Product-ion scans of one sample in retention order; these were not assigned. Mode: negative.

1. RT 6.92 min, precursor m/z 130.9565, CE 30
54.4051:100
63.5851:74
121.4440:94

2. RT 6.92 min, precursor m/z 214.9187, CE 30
128.9585:100
130.9562:86
164.9567:3

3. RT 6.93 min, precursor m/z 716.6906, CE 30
128.9585:100
212.9204:6
296.8822:19
380.8443:3

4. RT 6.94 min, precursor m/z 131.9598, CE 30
68.2891:85
89.8017:100

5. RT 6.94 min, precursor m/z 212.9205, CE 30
128.9585:100

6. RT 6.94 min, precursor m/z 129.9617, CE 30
52.7620:90
57.4972:82
75.4551:85
98.5113:100

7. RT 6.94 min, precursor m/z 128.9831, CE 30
70.6896:88
72.6722:82
119.7004:100

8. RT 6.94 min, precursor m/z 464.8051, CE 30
128.9585:100
212.7587:5
212.9195:3

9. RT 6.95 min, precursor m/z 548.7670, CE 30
128.9585:100
212.9209:7
296.8838:8

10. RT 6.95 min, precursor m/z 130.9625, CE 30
50.0029:82
70.5391:93
86.3430:95
101.7800:100

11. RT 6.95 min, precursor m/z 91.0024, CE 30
57.3233:100
61.4309:80

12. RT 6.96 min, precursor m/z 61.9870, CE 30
61.9870:100

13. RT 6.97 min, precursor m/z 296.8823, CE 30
128.9585:100

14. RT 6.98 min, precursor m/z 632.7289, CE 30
128.9585:100
212.9207:8
296.8827:17

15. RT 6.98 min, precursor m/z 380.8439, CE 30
128.9585:100

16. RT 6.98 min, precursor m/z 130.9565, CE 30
55.1532:99
55.8568:92
71.4206:99
72.6395:100
77.6946:92
78.6653:99
79.8280:94

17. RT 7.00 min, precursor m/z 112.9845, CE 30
52.0717:100
54.0122:76
65.9064:79
66.8930:76
70.9392:72
72.9715:92
80.0655:75
80.0706:68
80.9885:78
85.0282:92
89.9770:93
98.9457:78
104.9984:98
110.0290:80

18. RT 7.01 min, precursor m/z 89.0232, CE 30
50.2394:12
81.4800:14
89.0231:100

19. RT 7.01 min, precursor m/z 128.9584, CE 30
54.4603:83
82.5546:100
88.7672:89
102.2365:81

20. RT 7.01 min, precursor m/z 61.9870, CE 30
61.9870:100

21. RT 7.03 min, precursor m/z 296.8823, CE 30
128.9585:100

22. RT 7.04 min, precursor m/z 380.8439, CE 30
128.9585:100
217.1627:2
279.0985:2
321.1199:8

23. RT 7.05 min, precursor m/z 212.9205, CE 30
64.9689:25
81.0745:7
128.9585:100

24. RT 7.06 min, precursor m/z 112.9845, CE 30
54.3225:79
57.6019:93
58.3507:79
81.0724:77
81.7375:84
86.7477:100
101.3460:79

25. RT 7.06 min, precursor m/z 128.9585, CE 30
78.0545:100
81.3476:85
108.0973:89
125.7420:83

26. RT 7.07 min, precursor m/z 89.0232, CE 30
52.8300:10
59.0126:31
61.7449:11
71.0124:18
89.0233:100

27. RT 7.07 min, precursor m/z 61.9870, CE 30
61.9870:100

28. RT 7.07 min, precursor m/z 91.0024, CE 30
53.6210:77
54.7307:81
70.4184:100

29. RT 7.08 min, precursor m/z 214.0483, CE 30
130.0863:100

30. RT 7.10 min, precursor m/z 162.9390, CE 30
61.9870:100

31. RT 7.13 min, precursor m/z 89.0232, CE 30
54.9911:16
59.0125:95
71.0126:40
80.8767:17
89.0232:100

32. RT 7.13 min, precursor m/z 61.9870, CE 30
61.9870:100

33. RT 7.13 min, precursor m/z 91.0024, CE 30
79.8642:100
80.9903:97

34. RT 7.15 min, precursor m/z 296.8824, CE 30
99.0346:2
106.9798:3
128.9585:100
172.9412:3
196.0281:62

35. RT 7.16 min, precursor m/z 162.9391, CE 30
61.9871:100

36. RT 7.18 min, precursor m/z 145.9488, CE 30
61.9870:100
62.2128:7
69.7470:8
73.9010:7

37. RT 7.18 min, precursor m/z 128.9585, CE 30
67.0176:88
67.8309:80
82.6890:100

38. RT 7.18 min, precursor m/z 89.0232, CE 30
50.8428:6
51.2111:8
59.0125:100
71.0125:15
89.0232:66

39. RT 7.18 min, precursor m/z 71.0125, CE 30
71.0126:100

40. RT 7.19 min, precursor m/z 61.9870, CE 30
61.9870:100

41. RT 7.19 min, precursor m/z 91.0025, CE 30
57.2491:86
58.6383:80
66.2824:100

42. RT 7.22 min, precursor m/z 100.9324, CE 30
55.0177:16
59.0126:7
66.9536:4
73.0283:15
100.9324:100

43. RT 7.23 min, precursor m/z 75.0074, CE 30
57.3064:1
58.9721:1
63.9710:1
72.9919:7
75.0075:100

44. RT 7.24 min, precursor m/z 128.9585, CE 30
57.0334:74
67.0174:100
86.3971:57

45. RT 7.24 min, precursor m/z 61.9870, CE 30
61.9870:100

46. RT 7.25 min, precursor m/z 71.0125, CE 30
52.5032:3
56.7559:3
63.9848:3
71.0125:100

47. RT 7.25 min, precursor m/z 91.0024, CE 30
67.2100:100
83.5860:88
88.3704:83

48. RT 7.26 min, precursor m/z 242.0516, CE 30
61.9870:100

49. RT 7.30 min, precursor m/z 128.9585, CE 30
52.8778:55
58.4231:49
67.0178:100
98.4451:57
101.1431:48

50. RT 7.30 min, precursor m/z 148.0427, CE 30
67.8393:90
89.8773:87
102.1724:85
113.0288:99
148.0430:100

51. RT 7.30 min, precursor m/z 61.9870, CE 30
61.9870:100

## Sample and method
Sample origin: Arabidopsis thaliana
Instrument: Thermo Q Exactive HF hybrid Orbitrap
Material: plant tissue
Method: HILIC amide, negative mode
Title: Arabidopsis Nit1 knockout metabolomics
